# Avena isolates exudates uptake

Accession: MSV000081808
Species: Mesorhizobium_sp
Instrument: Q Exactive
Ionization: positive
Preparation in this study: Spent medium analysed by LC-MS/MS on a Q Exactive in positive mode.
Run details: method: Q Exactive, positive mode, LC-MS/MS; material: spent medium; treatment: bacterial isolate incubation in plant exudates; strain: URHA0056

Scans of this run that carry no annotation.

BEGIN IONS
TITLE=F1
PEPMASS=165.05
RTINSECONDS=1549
62.9828 18
72.0941 3
89.9226 4
100.9908 3
119.0197 34
124.0248 5
137.0301 6
142.0356 100
143.0367 5
160.0462 20
END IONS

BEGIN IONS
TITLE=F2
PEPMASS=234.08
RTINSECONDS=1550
88.0224 7
111.9011 7
112.0742 13
128.9541 100
141.8370 6
144.9939 62
149.0614 11
205.1225 7
234.0767 93
END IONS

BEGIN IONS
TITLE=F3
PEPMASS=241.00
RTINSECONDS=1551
153.9568 25
213.9934 100
232.0042 39
END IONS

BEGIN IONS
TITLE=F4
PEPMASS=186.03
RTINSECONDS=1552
77.9356 2
83.0866 6
88.0225 64
128.9536 4
139.0192 3
142.0692 4
151.9678 3
163.0188 100
181.0294 98
182.0335 3
END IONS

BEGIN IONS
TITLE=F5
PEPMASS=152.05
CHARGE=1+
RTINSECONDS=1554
58.0663 14
59.0741 22
74.8872 1
89.0607 1
107.0864 1
152.0479 100
END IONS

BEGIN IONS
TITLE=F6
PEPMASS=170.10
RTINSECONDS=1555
72.0455 33
83.0866 4
89.0718 61
170.0971 100
END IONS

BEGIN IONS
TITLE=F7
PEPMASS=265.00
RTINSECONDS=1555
81.0433 3
94.9710 3
160.1397 3
223.9780 44
241.9882 100
256.0035 26
END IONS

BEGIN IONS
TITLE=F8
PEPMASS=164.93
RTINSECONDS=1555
62.9828 14
106.0386 3
119.0199 37
124.0252 6
137.0301 13
142.0355 99
143.0366 3
160.0460 8
164.9309 100
END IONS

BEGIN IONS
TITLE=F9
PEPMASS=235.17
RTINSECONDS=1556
57.0713 3
128.9543 36
144.9937 3
145.1523 2
148.1435 2
158.1005 2
179.1075 3
219.2804 2
235.1700 100
END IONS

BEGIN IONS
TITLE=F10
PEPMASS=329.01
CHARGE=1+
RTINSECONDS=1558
57.0752 3
98.9850 100
174.9931 39
176.9895 14
251.0011 4
252.9997 5
306.0255 2
END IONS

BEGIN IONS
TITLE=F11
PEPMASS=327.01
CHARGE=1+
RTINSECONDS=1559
98.9851 100
104.0226 2
174.9928 50
251.0022 18
END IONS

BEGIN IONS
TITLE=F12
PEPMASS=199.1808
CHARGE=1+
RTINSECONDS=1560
69.0709 19
74.0974 100
83.0867 3
95.0611 2
100.0765 30
111.1174 26
116.9724 3
157.9756 3
175.9866 15
199.1817 65
END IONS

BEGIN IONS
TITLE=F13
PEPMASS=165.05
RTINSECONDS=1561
62.9829 18
94.9383 3
114.8758 4
119.0199 35
124.0252 5
137.0303 5
142.0355 100
143.0366 6
160.0462 23
END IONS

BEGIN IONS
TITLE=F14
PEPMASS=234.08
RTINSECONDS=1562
50.9362 5
57.0714 5
68.0062 5
88.0224 7
112.0744 7
128.9541 100
144.9937 64
234.0774 76
END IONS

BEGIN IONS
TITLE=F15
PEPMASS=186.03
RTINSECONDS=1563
69.0348 2
69.9820 2
83.0866 4
88.0225 59
92.0213 2
128.9544 5
130.9397 4
163.0189 100
164.0227 3
181.0295 96
END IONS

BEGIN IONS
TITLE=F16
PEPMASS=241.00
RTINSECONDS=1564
59.0554 19
156.1228 21
213.9933 100
223.9777 45
232.0042 94
END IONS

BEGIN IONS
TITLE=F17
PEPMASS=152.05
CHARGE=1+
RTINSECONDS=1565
54.0599 1
58.0662 13
59.0742 21
152.0480 100
END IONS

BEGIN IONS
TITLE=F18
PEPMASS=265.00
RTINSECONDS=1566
120.0960 2
223.9778 36
241.9884 100
246.8806 3
256.0045 29
END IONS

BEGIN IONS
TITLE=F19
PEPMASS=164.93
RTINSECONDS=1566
62.9829 13
101.0092 3
119.0198 26
124.0251 4
128.9402 3
137.0305 7
141.0901 3
142.0356 85
160.0463 13
164.9309 100
END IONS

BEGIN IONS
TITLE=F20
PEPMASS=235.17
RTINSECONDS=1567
61.0037 2
82.9601 2
128.9543 33
144.9936 5
179.1070 4
191.1117 2
235.1701 100
END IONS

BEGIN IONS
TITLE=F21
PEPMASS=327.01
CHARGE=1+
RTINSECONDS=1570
98.9850 100
128.9545 4
133.0165 3
174.9926 43
191.1215 2
251.0004 19
285.2920 3
END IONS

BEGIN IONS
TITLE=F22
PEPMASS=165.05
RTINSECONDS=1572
62.9829 18
63.9262 4
119.0197 42
137.0295 6
142.0355 100
143.0368 7
160.0462 23
END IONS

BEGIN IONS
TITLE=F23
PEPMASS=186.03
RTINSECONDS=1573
83.0866 5
88.0225 56
128.9538 5
139.0194 3
142.0690 3
154.8761 2
163.0187 100
181.0293 95
END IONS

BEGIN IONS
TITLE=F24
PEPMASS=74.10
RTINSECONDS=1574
52.9564 1
56.0506 1
74.0974 100
END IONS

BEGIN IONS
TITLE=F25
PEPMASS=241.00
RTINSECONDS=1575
213.9924 42
223.9780 44
232.0037 100
END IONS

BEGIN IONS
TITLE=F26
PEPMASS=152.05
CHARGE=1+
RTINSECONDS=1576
58.0662 15
59.0741 19
59.9867 1
93.0704 1
95.9024 1
152.0479 100
END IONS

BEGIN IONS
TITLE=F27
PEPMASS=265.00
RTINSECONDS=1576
50.9480 3
54.9261 2
223.9781 46
241.9881 100
246.8802 3
256.0029 30
END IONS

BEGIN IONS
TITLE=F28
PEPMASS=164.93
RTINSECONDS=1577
62.9829 11
83.0007 3
101.0093 3
119.0195 25
119.9226 3
124.0252 4
137.0306 4
142.0354 76
160.0462 6
164.9309 100
END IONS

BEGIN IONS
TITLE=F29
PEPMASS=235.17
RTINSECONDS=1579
50.0599 2
98.1284 2
112.0742 3
128.9541 34
144.9930 4
165.9703 3
179.1069 5
235.1699 100
END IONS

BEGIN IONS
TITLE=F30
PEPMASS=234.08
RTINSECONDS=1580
88.0224 10
94.1105 7
112.0740 14
128.9538 81
144.9933 98
149.0606 11
174.9711 8
234.0772 100
END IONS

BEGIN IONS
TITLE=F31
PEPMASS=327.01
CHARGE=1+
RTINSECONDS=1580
61.9986 2
98.9850 100
103.9453 2
174.9930 41
251.0009 16
309.8699 3
END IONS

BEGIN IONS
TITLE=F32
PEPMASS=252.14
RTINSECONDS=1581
59.0503 6
69.0345 5
77.0534 4
81.0710 5
98.9850 100
104.1078 62
156.1669 5
198.0894 5
241.9882 19
END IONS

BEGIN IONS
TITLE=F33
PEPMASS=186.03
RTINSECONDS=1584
81.9160 2
83.0865 5
88.0225 67
128.9540 5
130.9397 4
144.0234 3
152.8439 3
163.0188 94
181.0294 100
END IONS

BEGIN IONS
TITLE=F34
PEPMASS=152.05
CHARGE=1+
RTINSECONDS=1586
54.8994 1
58.0662 15
59.0740 18
61.0251 1
88.1069 1
93.0704 1
109.8892 1
152.0478 100
END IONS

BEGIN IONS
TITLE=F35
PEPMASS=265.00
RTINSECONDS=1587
144.8572 3
206.9059 3
223.9772 43
241.9884 100
242.0130 5
256.0042 34
END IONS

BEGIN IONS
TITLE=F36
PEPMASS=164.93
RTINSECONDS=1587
62.9828 7
101.0091 3
119.0197 25
124.0255 4
137.0304 5
142.0355 82
160.0461 15
164.9309 100
END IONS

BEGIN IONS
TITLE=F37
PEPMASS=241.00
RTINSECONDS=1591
64.8822 25
99.9243 23
213.9931 100
223.9773 40
226.2403 25
232.0027 52
END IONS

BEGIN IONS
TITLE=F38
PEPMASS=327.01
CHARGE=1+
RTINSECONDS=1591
73.0938 2
98.9850 100
127.0465 2
128.9540 2
150.1182 3
174.9927 49
238.0468 2
251.0011 18
285.9185 2
324.6735 3
END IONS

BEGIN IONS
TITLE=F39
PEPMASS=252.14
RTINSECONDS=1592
59.0502 5
69.0346 4
86.0968 3
98.9851 100
104.1079 60
132.1017 5
174.9929 5
180.1812 3
219.8947 4
241.9884 16
END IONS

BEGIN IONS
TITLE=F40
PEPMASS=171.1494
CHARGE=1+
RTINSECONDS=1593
72.0454 27
83.0864 6
89.0718 55
171.1499 100
END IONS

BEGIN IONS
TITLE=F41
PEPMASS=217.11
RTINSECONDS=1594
68.8853 4
89.0610 6
98.0398 4
111.0449 21
130.0326 10
155.0705 39
173.0815 62
199.0974 5
217.1073 100
END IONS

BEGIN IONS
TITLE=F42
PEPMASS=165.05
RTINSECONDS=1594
54.9384 3
62.9828 7
119.0195 31
137.0299 8
142.0356 100
160.0462 8
END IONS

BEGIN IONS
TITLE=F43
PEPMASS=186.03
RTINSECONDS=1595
83.0865 10
88.0225 60
121.0085 2
128.9543 10
130.9390 3
163.0188 100
164.0228 3
181.0294 97
END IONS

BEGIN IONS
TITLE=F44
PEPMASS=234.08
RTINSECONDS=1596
88.0227 10
108.0307 7
112.0741 15
128.9540 100
144.9939 74
149.0601 7
205.1236 9
234.0764 93
END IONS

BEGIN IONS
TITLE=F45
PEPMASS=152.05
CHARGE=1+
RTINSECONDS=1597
58.0662 13
59.0741 18
69.0711 1
78.0899 1
79.9889 1
88.1066 1
115.9483 1
152.0479 100
END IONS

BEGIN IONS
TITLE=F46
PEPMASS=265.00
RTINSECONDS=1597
72.9227 2
91.9130 3
174.8751 3
223.9772 34
241.9883 100
247.8298 3
256.0043 29
END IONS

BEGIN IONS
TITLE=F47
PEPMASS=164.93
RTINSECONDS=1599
62.9828 12
68.9641 3
119.0196 26
133.8836 3
137.0300 7
142.0355 96
143.0372 5
159.1391 3
160.0469 13
164.9308 100
END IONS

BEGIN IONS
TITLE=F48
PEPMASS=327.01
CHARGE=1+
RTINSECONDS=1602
98.9850 100
174.9929 54
251.0009 20
255.2853 2
END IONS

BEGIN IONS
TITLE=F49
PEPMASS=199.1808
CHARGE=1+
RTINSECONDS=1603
69.0710 23
72.0454 3
74.0975 100
83.0864 4
100.0765 43
111.1176 29
116.9725 3
157.9745 3
175.9858 17
199.1814 89
END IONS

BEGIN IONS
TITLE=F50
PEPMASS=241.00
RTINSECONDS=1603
62.0541 17
70.0588 21
213.9933 100
223.9787 27
232.0046 44
END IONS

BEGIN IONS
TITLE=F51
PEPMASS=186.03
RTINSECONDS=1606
83.0865 5
88.0225 69
121.0076 4
128.9544 5
139.0191 4
163.0189 100
181.0294 94
END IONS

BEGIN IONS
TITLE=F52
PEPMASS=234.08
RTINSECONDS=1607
93.9235 6
112.0738 23
125.9603 6
128.9541 100
144.9937 55
149.0608 7
205.1226 10
208.1360 5
216.0363 7
234.0771 66
END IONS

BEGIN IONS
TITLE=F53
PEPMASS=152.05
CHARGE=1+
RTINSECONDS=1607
58.0663 14
59.0741 18
88.1070 1
89.0603 1
105.9269 1
111.9610 1
152.0479 100
END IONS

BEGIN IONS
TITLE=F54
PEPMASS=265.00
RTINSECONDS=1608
71.0318 3
101.0477 3
200.9641 3
223.9773 43
241.0559 3
241.9647 4
241.9884 100
256.0037 33
260.9167 3
END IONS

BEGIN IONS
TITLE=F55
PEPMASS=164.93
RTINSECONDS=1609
62.9829 7
70.0658 3
101.0099 3
115.0686 3
119.0197 30
124.0251 5
137.0298 7
142.0356 84
160.0464 19
164.9308 100
END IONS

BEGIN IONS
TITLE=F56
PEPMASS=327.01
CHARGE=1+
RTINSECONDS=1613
65.9699 2
98.9851 100
110.8755 2
128.9544 4
174.9928 49
218.9631 2
219.9937 3
251.0019 14
252.2204 3
320.1767 3
END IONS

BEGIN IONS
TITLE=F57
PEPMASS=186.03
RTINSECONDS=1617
57.0711 2
83.0866 4
88.0225 67
128.9543 10
130.9389 4
139.0189 3
163.0188 100
169.9748 3
181.0295 93
END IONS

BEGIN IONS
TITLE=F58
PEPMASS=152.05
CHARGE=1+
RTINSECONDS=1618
58.0663 13
59.0741 19
74.0147 1
111.0309 1
152.0480 100
END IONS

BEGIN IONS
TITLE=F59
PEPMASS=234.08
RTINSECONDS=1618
53.9379 5
87.9256 6
88.0225 7
112.0742 8
128.9542 100
144.9934 80
179.1081 9
205.1224 7
234.0769 95
END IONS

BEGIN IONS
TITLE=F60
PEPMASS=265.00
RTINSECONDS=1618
129.0652 3
147.0891 3
223.9775 34
230.8750 3
241.9885 100
256.0034 21
END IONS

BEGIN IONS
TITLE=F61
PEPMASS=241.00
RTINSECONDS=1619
86.9081 17
213.9935 100
223.9775 33
232.0027 33
END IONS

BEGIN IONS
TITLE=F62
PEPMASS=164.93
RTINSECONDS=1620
51.9178 3
62.9828 9
111.1128 4
119.0197 32
124.0253 7
137.0301 8
142.0356 95
160.0462 22
164.9308 100
END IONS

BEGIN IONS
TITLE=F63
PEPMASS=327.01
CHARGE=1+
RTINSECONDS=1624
88.8897 2
98.9850 100
174.9926 59
176.9597 2
250.9997 19
287.7555 3
324.9899 2
END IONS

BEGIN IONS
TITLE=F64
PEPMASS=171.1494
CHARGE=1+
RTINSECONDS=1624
72.0454 26
83.0864 5
89.0719 59
171.1499 100
END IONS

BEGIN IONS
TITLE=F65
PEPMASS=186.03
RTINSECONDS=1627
83.0866 5
88.0224 56
121.0082 3
128.9543 5
130.9389 4
145.0087 3
163.0187 100
164.0216 4
181.0294 92
182.0318 3
END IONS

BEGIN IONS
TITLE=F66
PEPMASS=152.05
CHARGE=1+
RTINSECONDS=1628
58.0663 12
59.0741 18
89.0608 1
107.0863 1
152.0480 100
END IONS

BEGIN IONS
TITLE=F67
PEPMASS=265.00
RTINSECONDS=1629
98.0940 2
140.8499 2
223.9777 32
241.9882 100
256.0037 26
END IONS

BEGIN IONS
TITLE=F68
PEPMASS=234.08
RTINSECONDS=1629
61.9356 6
79.8747 6
88.0224 11
93.9634 6
112.0744 13
128.9542 100
144.9934 76
149.0607 13
234.0767 95
END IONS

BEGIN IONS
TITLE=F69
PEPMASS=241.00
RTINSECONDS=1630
60.0744 19
111.0088 19
151.9368 21
156.1519 23
194.9212 20
201.1231 25
213.9925 66
223.9776 100
END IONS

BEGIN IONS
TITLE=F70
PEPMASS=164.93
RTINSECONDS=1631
62.9829 17
101.0093 6
119.0196 29
124.0247 5
137.0302 15
142.0356 100
143.0368 4
160.0462 14
164.9309 95
END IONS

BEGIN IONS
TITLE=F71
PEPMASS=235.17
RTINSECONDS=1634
128.9541 42
144.9936 8
179.1075 4
235.1701 100
END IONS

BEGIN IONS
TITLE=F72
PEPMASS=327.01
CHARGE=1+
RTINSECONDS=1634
67.0798 2
98.9850 100
174.9928 48
251.0006 21
END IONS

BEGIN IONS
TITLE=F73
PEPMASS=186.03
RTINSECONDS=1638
83.0865 4
88.0224 51
128.9540 4
130.9388 4
139.0189 3
163.0188 100
169.9463 2
181.0292 91
END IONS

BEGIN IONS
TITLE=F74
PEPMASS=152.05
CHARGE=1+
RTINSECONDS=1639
58.0662 16
59.0741 18
134.1119 1
152.0479 100
END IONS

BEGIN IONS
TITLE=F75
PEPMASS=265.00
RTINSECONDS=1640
143.8742 3
203.8689 3
223.9776 43
224.7921 3
241.9881 100
252.0341 3
256.0049 36
END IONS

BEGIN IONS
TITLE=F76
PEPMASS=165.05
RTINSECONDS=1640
62.9828 17
66.9510 4
119.0197 42
124.0248 7
137.0297 7
142.0357 100
143.0368 7
160.0463 19
END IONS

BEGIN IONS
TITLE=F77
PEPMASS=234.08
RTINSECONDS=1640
56.0268 5
70.0576 6
112.0740 10
120.8939 6
122.9182 6
128.9541 100
131.8258 6
144.9937 70
149.0604 8
234.0772 99
END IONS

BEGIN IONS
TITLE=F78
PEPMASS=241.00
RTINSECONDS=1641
109.8957 19
118.8926 24
167.8642 19
213.9941 100
232.0038 46
END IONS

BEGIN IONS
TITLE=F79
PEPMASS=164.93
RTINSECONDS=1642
62.9829 16
71.0230 3
79.9294 3
101.0096 5
119.0197 32
134.0245 3
137.0297 6
142.0354 100
160.0464 20
164.9308 97
END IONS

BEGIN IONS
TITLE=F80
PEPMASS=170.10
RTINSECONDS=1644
72.0454 33
83.0866 8
89.0719 71
92.0505 3
170.0970 100
END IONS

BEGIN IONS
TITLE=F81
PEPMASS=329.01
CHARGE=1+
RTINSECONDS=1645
98.9850 100
138.8293 2
174.1486 2
174.9924 32
176.9901 14
198.9705 3
206.8880 3
252.9980 11
262.8172 3
END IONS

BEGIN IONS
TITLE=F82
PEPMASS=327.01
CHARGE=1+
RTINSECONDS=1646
74.0928 2
76.9956 2
82.8684 2
98.9850 100
174.9929 45
237.7823 2
251.0009 15
265.7446 2
268.0556 2
281.2986 2
END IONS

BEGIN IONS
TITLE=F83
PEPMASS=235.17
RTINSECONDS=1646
128.9541 44
144.9934 4
179.1084 3
235.1701 100
END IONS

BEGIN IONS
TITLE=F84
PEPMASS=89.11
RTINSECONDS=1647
70.0662 72
71.0695 9
72.0454 60
72.0818 100
END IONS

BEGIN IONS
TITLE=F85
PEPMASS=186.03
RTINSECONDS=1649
83.0865 4
88.0225 55
105.0493 3
121.0082 3
128.9538 5
130.9392 5
142.0692 2
145.0084 4
163.0187 100
181.0294 95
END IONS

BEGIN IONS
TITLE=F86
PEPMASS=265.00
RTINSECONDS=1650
50.9745 3
96.9975 3
223.9771 57
241.9884 100
249.8134 3
256.0037 32
END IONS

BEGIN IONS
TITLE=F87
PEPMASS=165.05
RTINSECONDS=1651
62.9828 19
63.9791 3
101.0094 7
119.0198 40
137.0302 5
142.0355 100
143.0373 7
160.0462 21
161.0477 4
END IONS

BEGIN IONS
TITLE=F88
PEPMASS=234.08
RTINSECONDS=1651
56.9295 6
81.0648 7
112.0740 10
128.9542 92
144.9934 79
149.0596 11
205.1231 13
234.0775 100
END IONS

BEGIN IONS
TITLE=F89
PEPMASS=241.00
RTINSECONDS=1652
59.9214 38
200.9361 40
213.9934 100
223.9771 67
232.0037 83
END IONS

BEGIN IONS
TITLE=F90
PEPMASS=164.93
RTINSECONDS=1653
62.9828 6
101.0092 4
119.0197 23
120.0203 4
124.0249 6
137.0295 5
142.0355 93
143.0365 6
160.0454 27
164.9308 100
END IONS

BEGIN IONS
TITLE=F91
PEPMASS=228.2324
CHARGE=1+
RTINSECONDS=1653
83.0865 13
111.0452 3
128.9540 13
176.0591 3
228.2329 100
END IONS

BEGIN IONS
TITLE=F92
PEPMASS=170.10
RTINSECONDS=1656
72.0454 30
83.0865 4
89.0719 71
170.0971 100
END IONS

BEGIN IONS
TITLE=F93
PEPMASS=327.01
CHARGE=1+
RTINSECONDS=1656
98.9850 100
128.9542 4
157.1418 3
174.9927 47
183.1437 3
212.8471 3
251.0007 20
END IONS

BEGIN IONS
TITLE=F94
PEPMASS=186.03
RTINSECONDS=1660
83.0865 3
88.0225 47
128.9542 3
139.0183 2
163.0187 100
181.0293 86
182.0318 2
186.0339 2
END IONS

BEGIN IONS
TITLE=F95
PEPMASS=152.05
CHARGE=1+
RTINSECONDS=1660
58.0663 14
59.0741 20
70.0522 1
109.1006 1
134.0608 1
152.0479 100
END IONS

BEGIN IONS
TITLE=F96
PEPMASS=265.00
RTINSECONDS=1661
58.0687 2
189.8797 3
221.9444 3
223.9777 44
231.0902 3
241.9882 100
256.0044 25
END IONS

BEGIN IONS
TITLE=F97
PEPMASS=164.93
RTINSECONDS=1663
57.0116 3
62.9827 8
84.0777 3
100.0256 4
119.0198 26
124.0249 5
137.0304 6
142.0355 100
160.0462 18
164.9307 92
END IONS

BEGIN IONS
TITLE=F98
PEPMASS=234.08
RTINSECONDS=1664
88.0226 8
112.0739 15
128.9543 100
144.9932 73
149.0604 9
183.8108 8
205.1229 15
234.0768 96
END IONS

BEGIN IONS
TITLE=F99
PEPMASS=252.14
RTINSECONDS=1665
57.9148 4
59.0502 4
63.0764 4
98.9850 100
104.1079 82
132.1023 10
174.9923 6
207.2501 4
223.9780 10
241.9875 28
END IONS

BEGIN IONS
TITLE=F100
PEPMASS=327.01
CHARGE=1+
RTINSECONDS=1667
98.9850 100
128.9538 3
174.9925 43
251.0009 13
272.0559 2
END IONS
